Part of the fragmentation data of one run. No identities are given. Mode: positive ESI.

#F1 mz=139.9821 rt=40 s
74.0972 4.60%; 80.9457 12.50%; 94.0655 2.72%; 95.0860 8.53%; 98.0604 2.72%; 98.9559 2.95%; 112.0763 2.94%; 116.9663 100.00%; 116.9724 23.39%; 122.0603 3.38%; 123.0806 3.04%; 139.9821 47.58%

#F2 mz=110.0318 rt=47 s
82.0143 18.54%; 86.9931 60.79%; 100.0247 63.38%; 105.0035 100.00%

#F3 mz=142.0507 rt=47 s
72.9378 4.41%; 83.0149 5.11%; 90.9482 3.46%; 100.0248 16.66%; 101.0255 74.37%; 105.0036 4.25%; 113.9640 6.03%; 114.0403 5.17%; 118.0351 10.72%; 118.9920 2.22%; 119.0192 100.00%; 119.0361 46.97%; 124.0245 2.27%; 124.0412 3.18%; 131.9744 5.62%; 132.0506 4.43%; 137.0023 3.84%; 137.0295 44.07%

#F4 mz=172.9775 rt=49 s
86.9933 2.64%; 105.0037 13.31%; 116.9887 2.86%; 119.0190 2.08%; 123.0142 3.95%; 131.0190 7.91%; 134.9989 31.30%; 144.9832 5.46%; 145.0346 15.45%; 153.0095 24.52%; 155.0190 7.91%; 162.9938 100.00%; 163.0454 4.24%; 172.9781 6.52%

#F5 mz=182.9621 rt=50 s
86.9932 2.27%; 105.0036 4.79%; 116.9884 9.15%; 134.9988 96.19%; 144.9831 8.77%; 153.0094 61.08%; 162.9936 100.00%; 165.0076 2.70%; 172.9779 10.36%

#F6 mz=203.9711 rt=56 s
119.9868 2.85%; 135.9998 4.41%; 136.9963 10.24%; 137.9972 38.79%; 147.9814 3.78%; 154.0103 2.73%; 155.0069 7.41%; 156.0078 25.88%; 163.9947 3.35%; 164.9913 8.16%; 165.9922 46.85%; 175.9766 8.14%; 191.9898 4.02%; 192.9863 9.19%; 193.9874 100.00%; 203.9717 16.93%

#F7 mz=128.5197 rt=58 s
82.0140 100.00%; 83.0147 21.13%; 86.9928 90.67%; 87.9935 19.34%; 100.0243 4.01%; 105.0031 10.47%; 106.0039 2.19%; 110.0084 64.60%; 111.0095 15.49%

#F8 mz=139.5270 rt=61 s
74.0971 36.47%; 84.9603 2.19%; 86.9933 8.45%; 100.0248 41.06%; 101.0252 5.76%; 105.0036 36.50%; 106.0046 2.96%; 110.0086 2.39%; 114.0892 5.09%; 118.0352 34.30%; 119.0191 2.44%; 119.0360 3.57%; 120.9808 2.25%; 123.0141 17.85%; 128.0194 100.00%; 129.0207 12.04%; 134.9990 15.94%; 135.0322 2.63%

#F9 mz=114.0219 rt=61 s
71.0298 45.63%; 80.0350 6.71%; 82.0144 12.90%; 86.9933 13.87%; 100.0248 100.00%; 101.0255 10.94%; 102.0226 3.23%; 103.0147 20.64%; 105.0037 64.31%; 106.0044 6.40%; 109.0054 5.03%; 114.0222 5.78%

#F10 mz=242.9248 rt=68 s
90.9771 5.19%; 106.9509 98.14%; 127.0727 5.95%; 135.9998 6.74%; 154.0103 4.29%; 163.9945 6.86%; 174.9381 5.56%; 190.9885 4.42%; 191.9896 27.20%; 195.0988 6.67%; 201.9740 6.71%; 207.0990 2.54%; 218.9835 10.54%; 219.9846 100.00%; 225.1092 9.34%

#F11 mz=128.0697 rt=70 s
82.0143 42.14%; 85.0514 8.66%; 86.0484 6.11%; 86.0547 9.58%; 86.9932 68.46%; 100.0247 100.00%; 105.0036 70.21%; 110.0089 15.64%; 118.0351 24.35%; 123.0140 8.21%; 128.0692 29.71%

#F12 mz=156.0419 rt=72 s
74.0979 15.47%; 85.0140 2.36%; 96.9691 2.08%; 100.0248 3.71%; 103.0244 14.88%; 112.0528 1.79%; 115.0243 12.78%; 121.0348 6.53%; 130.0630 13.56%; 133.0347 75.73%; 138.0401 2.81%; 151.0452 16.83%; 156.0416 100.00%

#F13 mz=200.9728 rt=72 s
72.0815 3.34%; 97.0289 2.24%; 117.0217 2.11%; 127.0728 2.26%; 134.9991 4.58%; 135.0146 5.44%; 144.0265 3.81%; 153.0095 3.04%; 156.9969 100.00%; 162.9937 5.71%; 175.0074 8.81%; 183.1135 2.69%; 190.9888 10.66%

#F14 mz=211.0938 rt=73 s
108.0424 26.00%; 123.0113 2.40%; 124.0371 100.00%; 139.0727 9.30%; 152.0319 68.51%

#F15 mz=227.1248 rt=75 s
119.0013 3.04%; 120.9984 10.27%; 137.0117 16.47%; 139.0087 57.32%; 139.0724 3.61%; 146.9959 3.25%; 148.9928 11.66%; 155.0221 4.63%; 157.0192 16.91%; 165.0066 26.29%; 166.0077 2.84%; 167.0035 100.00%; 183.0171 3.46%; 185.0140 13.65%; 195.0988 18.37%; 227.1245 11.71%

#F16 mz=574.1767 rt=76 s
140.0706 3.86%; 144.9928 9.05%; 185.0421 8.83%; 203.0526 19.19%; 204.0561 9.34%; 210.0794 3.55%; 232.0614 100.00%; 233.0645 59.72%; 250.0590 28.37%; 251.0608 37.79%; 268.0698 6.90%; 269.0714 8.88%; 292.0698 16.83%; 293.0714 33.96%; 323.0821 8.45%; 353.0928 4.94%; 365.1053 41.33%; 366.1086 60.74%

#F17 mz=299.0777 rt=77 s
70.0659 4.44%; 127.0729 12.59%; 139.0088 6.79%; 139.0726 13.73%; 140.0697 6.48%; 163.0084 7.81%; 179.0222 29.03%; 180.0236 5.92%; 181.0193 100.00%; 197.0325 4.38%; 199.0299 15.73%; 210.0793 18.32%; 223.0300 6.30%; 240.9463 4.48%; 241.0210 7.06%; 250.0588 9.84%; 252.0568 7.06%; 269.0971 5.24%

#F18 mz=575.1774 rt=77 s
144.9930 7.84%; 185.0423 10.27%; 203.0529 19.47%; 204.0563 8.39%; 210.0797 7.37%; 232.0615 100.00%; 233.0647 60.30%; 250.0592 38.38%; 251.0609 49.95%; 268.0698 6.38%; 269.0714 11.24%; 292.0696 20.43%; 293.0714 37.79%; 323.0820 11.25%; 353.0930 5.96%; 365.1054 38.31%; 366.1087 61.67%; 443.1190 7.59%

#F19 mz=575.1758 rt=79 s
144.9930 9.83%; 185.0420 8.69%; 203.0527 24.27%; 204.0562 8.80%; 232.0614 100.00%; 233.0647 64.40%; 250.0592 42.36%; 251.0609 49.00%; 252.0553 10.03%; 268.0690 9.12%; 269.0716 12.76%; 292.0696 20.54%; 293.0715 39.89%; 323.0819 9.98%; 353.0922 5.77%; 365.1055 39.23%; 366.1085 65.72%; 443.1186 14.48%

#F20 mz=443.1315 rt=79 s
100.0761 7.77%; 144.9932 6.89%; 146.9886 6.93%; 179.0226 4.60%; 210.0792 9.05%; 232.0614 100.00%; 233.0646 13.29%; 234.0568 78.15%; 245.0504 7.24%; 250.0592 28.69%; 251.0611 15.98%; 252.0565 73.65%; 268.0700 6.60%; 269.0706 4.74%; 270.0672 19.44%; 282.0095 12.52%; 323.0115 12.59%; 365.1044 9.15%

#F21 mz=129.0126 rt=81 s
90.0057 2.34%; 90.9957 5.35%; 91.9999 3.72%; 92.9932 2.58%; 99.0113 73.83%; 100.0008 10.07%; 101.0051 10.91%; 108.0163 100.00%

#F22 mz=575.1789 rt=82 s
144.9933 9.36%; 185.0423 9.42%; 203.0527 24.65%; 204.0566 9.29%; 232.0615 100.00%; 233.0649 64.99%; 250.0595 47.12%; 251.0610 64.79%; 252.0562 7.33%; 268.0691 15.05%; 269.0715 17.72%; 292.0698 29.27%; 293.0713 53.71%; 323.0834 13.82%; 353.0929 7.06%; 365.1059 45.95%; 366.1090 69.14%; 443.1201 16.00%

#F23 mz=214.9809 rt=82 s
79.0218 5.80%; 136.9668 3.14%; 137.0117 2.33%; 139.9542 10.53%; 154.9777 89.06%; 157.9648 10.72%; 172.9883 100.00%; 197.0151 2.01%; 214.9810 11.22%

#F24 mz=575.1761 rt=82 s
144.9929 10.00%; 185.0426 11.66%; 203.0523 27.51%; 204.0564 12.09%; 232.0615 100.00%; 233.0650 56.45%; 250.0593 57.76%; 251.0610 63.53%; 268.0689 8.69%; 269.0713 16.16%; 292.0699 25.42%; 293.0713 56.74%; 322.0799 7.57%; 323.0813 14.98%; 353.0920 8.98%; 365.1050 43.24%; 366.1088 74.51%; 443.1194 11.74%

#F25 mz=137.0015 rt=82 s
76.9987 26.25%; 79.0216 6.54%; 86.0039 82.67%; 95.0091 13.84%; 97.9945 3.19%; 107.0001 43.14%; 107.9898 3.02%; 108.0166 7.31%; 108.9949 6.76%; 116.0052 100.00%; 120.0014 4.73%

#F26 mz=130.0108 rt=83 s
79.0216 2.17%; 92.0005 4.84%; 99.0114 12.12%; 100.0013 4.52%; 100.0099 29.10%; 100.9994 7.28%; 101.0054 30.00%; 102.0033 4.41%; 108.0166 39.40%; 109.0149 100.00%

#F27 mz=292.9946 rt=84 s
134.9787 2.06%; 136.9667 4.10%; 139.9542 3.79%; 152.9893 2.85%; 154.9778 83.94%; 157.9649 4.51%; 172.9884 100.00%; 214.9811 75.10%; 232.9451 2.66%; 232.9916 64.94%; 256.0076 2.70%

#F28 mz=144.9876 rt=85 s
79.0217 8.16%; 99.0114 13.90%; 100.0011 4.20%; 101.0054 4.47%; 108.0166 100.00%; 114.9862 6.22%; 123.9914 3.69%; 129.0127 2.23%; 131.0070 3.91%; 134.9195 5.53%; 138.0179 5.91%

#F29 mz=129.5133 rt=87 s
79.0215 2.31%; 90.0061 6.30%; 90.9958 8.22%; 91.0046 2.25%; 91.9944 2.54%; 92.0000 14.75%; 99.0114 100.00%; 100.0095 38.79%; 101.0051 5.64%; 103.0073 2.48%; 108.0163 6.05%

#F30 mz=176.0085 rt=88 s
76.9988 2.62%; 79.0219 2.50%; 86.0041 11.29%; 95.0093 4.56%; 97.9948 2.11%; 107.0003 23.25%; 116.0056 100.00%; 125.0107 11.91%; 137.0022 2.23%; 146.0070 7.43%

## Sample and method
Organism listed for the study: Streptomyces
Acquired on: Q Exactive
Extract: methanol
Dataset: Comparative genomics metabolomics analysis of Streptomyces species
